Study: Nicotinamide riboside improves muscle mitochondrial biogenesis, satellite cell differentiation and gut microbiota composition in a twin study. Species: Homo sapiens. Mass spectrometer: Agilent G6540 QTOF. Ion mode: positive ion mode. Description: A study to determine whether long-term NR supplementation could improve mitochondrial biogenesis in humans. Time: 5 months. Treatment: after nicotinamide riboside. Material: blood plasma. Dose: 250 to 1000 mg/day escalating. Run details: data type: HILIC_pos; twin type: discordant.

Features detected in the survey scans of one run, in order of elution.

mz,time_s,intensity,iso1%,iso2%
234.222,155,5.6e2,-,-
806.570,155,4.6e2,-,-
196.146,155,4.1e2,-,-
334.136,155,3.9e2,-,-
408.180,155,3.9e2,-,-
435.179,155,3.8e2,-,-
122.081,156,1.6e3,-,-
377.326,156,1.3e3,-,-
300.041,156,7.1e2,-,-
279.167,156,6.9e2,-,-
289.076,156,6.0e2,-,-
182.102,156,6.0e2,-,-
142.097,156,5.6e2,-,-
708.496,156,5.6e2,-,-
190.050,156,1.3e3,-,-
358.093,156,7.7e2,-,-
187.058,156,7.1e2,-,-
156.113,156,6.3e2,-,-
262.252,156,5.9e2,-,-
105.042,156,5.1e2,-,-
395.356,157,1.4e3,-,-
302.197,157,1.1e3,-,-
571.461,157,9.3e2,-,-
195.150,157,5.6e2,-,-
242.224,157,5.4e2,-,-
229.197,157,5.3e2,-,-
440.381,157,4.7e2,-,-
521.346,157,4.4e2,-,-
224.127,158,3.8e2,-,-
272.233,158,6.3e2,-,-
158.067,158,5.6e2,-,-
322.281,158,4.5e2,-,-
213.196,159,5.1e2,-,-
396.355,159,4.9e2,-,-
408.368,159,2.3e3,-,-
336.314,159,1.0e3,-,-
425.366,159,8.7e2,-,-
131.163,159,6.5e2,-,-
302.203,159,6.3e2,-,-
148.112,159,5.1e2,-,-
145.076,159,4.4e2,-,-
319.284,159,4.4e2,-,-
231.085,160,1.0e3,-,-
351.325,160,4.5e2,-,-
346.136,160,4.4e2,-,-
382.378,161,8.7e2,-,-
688.515,161,4.6e2,-,-
145.985,161,7.6e2,-,-
601.470,161,6.7e2,-,-
316.320,161,6.0e2,-,-
199.179,161,6.0e2,-,-
265.114,161,5.3e2,-,-
410.346,161,4.7e2,-,-
453.398,162,8.3e2,-,-
266.173,162,6.6e2,-,-
222.113,162,5.0e2,-,-
708.497,162,4.3e2,-,-
300.143,162,4.1e2,-,-
385.351,162,4.0e2,-,-
299.138,162,8.4e2,-,-
679.502,162,4.2e2,-,-
497.142,162,3.9e2,-,-
114.054,163,7.9e2,-,-
322.286,163,7.1e2,-,-
114.091,163,5.3e2,-,-
162.127,163,4.9e2,-,-
398.374,164,5.0e2,-,-
347.317,164,4.0e2,-,-
339.345,164,1.7e3,-,-
192.102,164,7.5e2,-,-
146.117,164,5.8e2,-,-
585.474,164,5.7e2,-,-
660.371,164,4.6e2,-,-
197.127,164,4.0e2,-,-
645.496,164,4.0e2,-,-
174.125,165,4.7e2,-,-
111.055,165,4.0e2,-,-
125.107,165,2.1e3,-,-
227.175,165,1.3e3,-,-
242.220,165,5.8e2,-,-
391.344,165,5.4e2,-,-
408.331,165,4.3e2,-,-
234.099,165,4.1e2,-,-
488.300,166,6.4e2,-,-
330.191,166,5.4e2,-,-
196.143,166,4.2e2,-,-
226.180,167,9.8e2,-,-
137.046,167,6.0e2,-,-
386.126,167,4.7e2,-,-
269.089,167,4.4e2,-,-
466.316,167,6.8e2,-,-
213.196,167,5.6e2,-,-
206.190,167,4.3e2,-,-
364.196,168,8.3e2,-,-
336.312,168,7.7e2,-,-
133.076,168,4.6e2,-,-
406.201,168,3.9e2,-,-
369.346,168,3.9e2,-,-
628.536,169,1.6e3,34,-
285.298,169,8.4e2,-,-
541.450,169,7.4e2,-,-
672.529,169,4.8e2,-,-
651.535,169,6.1e2,-,-
385.348,169,4.8e2,-,-
347.312,169,4.2e2,-,-
887.564,170,6.2e2,65,-
158.066,170,5.6e2,-,-
538.537,170,5.4e2,-,-
909.546,170,2.0e3,52,22
139.050,170,7.0e2,-,-
274.016,170,5.7e2,-,-
180.102,171,2.3e3,-,-
167.074,171,1.5e3,-,-
158.069,171,1.2e3,-,-
165.131,171,7.7e2,-,-
931.529,171,7.1e2,84,-
626.523,171,6.1e2,-,-
144.101,171,4.1e2,-,-
251.157,171,4.0e2,-,-
129.102,172,9.7e2,-,-
428.385,172,7.1e2,-,-
625.518,172,7.1e2,-,-
158.964,172,5.6e2,-,-
265.113,172,4.6e2,-,-
364.306,172,4.5e2,-,-
356.076,172,4.0e2,-,-
570.457,172,2.2e3,-,-
114.055,172,1.2e3,-,-
173.129,172,4.5e2,-,-
181.131,172,4.2e2,-,-
195.185,173,6.8e2,-,-
351.331,173,5.8e2,-,-
280.237,173,4.7e2,-,-
194.118,173,2.4e3,-,-
262.252,173,5.4e2,-,-
325.201,173,5.4e2,-,-
905.512,173,4.9e2,-,-
142.097,173,4.2e2,-,-
398.374,173,4.1e2,-,-
378.326,174,8.1e2,-,-
623.505,174,6.1e2,-,-
255.205,174,4.3e2,-,-
168.123,175,9.3e2,-,-
76.075,175,6.3e2,-,-
80.947,175,4.2e2,-,-
166.086,175,6.6e2,-,-
391.285,175,6.4e2,-,-
162.128,175,4.8e2,-,-
167.153,175,4.5e2,-,-
174.124,175,3.9e2,-,-
557.445,176,6.8e2,-,-
156.113,176,6.0e2,-,-
599.502,177,1.4e3,33,-
707.491,177,7.5e2,-,-
881.514,177,6.9e2,-,-
300.203,177,4.1e2,-,-
237.231,178,6.4e2,-,-
440.384,178,5.5e2,-,-
688.519,178,5.3e2,-,-
286.142,178,4.6e2,-,-
172.098,178,3.8e2,-,-
309.298,178,5.6e2,-,-
629.547,178,5.5e2,-,-
422.348,178,5.4e2,-,-
251.154,178,4.8e2,-,-
243.205,178,4.2e2,-,-
181.169,179,5.2e2,-,-
168.121,179,5.2e2,-,-
145.077,179,4.7e2,-,-
372.271,179,4.3e2,-,-
234.098,179,4.3e2,-,-
158.069,180,9.1e2,-,-
601.477,180,3.8e2,-,-
628.500,180,7.5e2,-,-
199.129,180,7.5e2,-,-
288.087,180,4.4e2,-,-
147.983,180,4.0e2,-,-
237.234,180,3.9e2,-,-
386.123,181,6.2e2,-,-
222.112,181,5.7e2,-,-
213.145,181,5.4e2,-,-
377.326,181,1.0e3,-,-
333.300,181,9.1e2,-,-
359.124,181,6.7e2,-,-
312.159,181,5.8e2,-,-
89.059,181,4.7e2,-,-
195.148,181,4.7e2,-,-
337.142,182,8.0e2,-,-
166.108,182,5.3e2,-,-
289.293,182,4.9e2,-,-
528.433,183,4.5e2,-,-
364.307,183,3.9e2,-,-
114.055,183,8.5e2,-,-
203.064,183,7.7e2,-,-
316.320,183,7.0e2,-,-
251.185,183,6.2e2,-,-
193.142,183,6.1e2,-,-
758.569,183,5.6e2,56,-
679.512,183,5.5e2,-,-
208.135,183,4.4e2,-,-
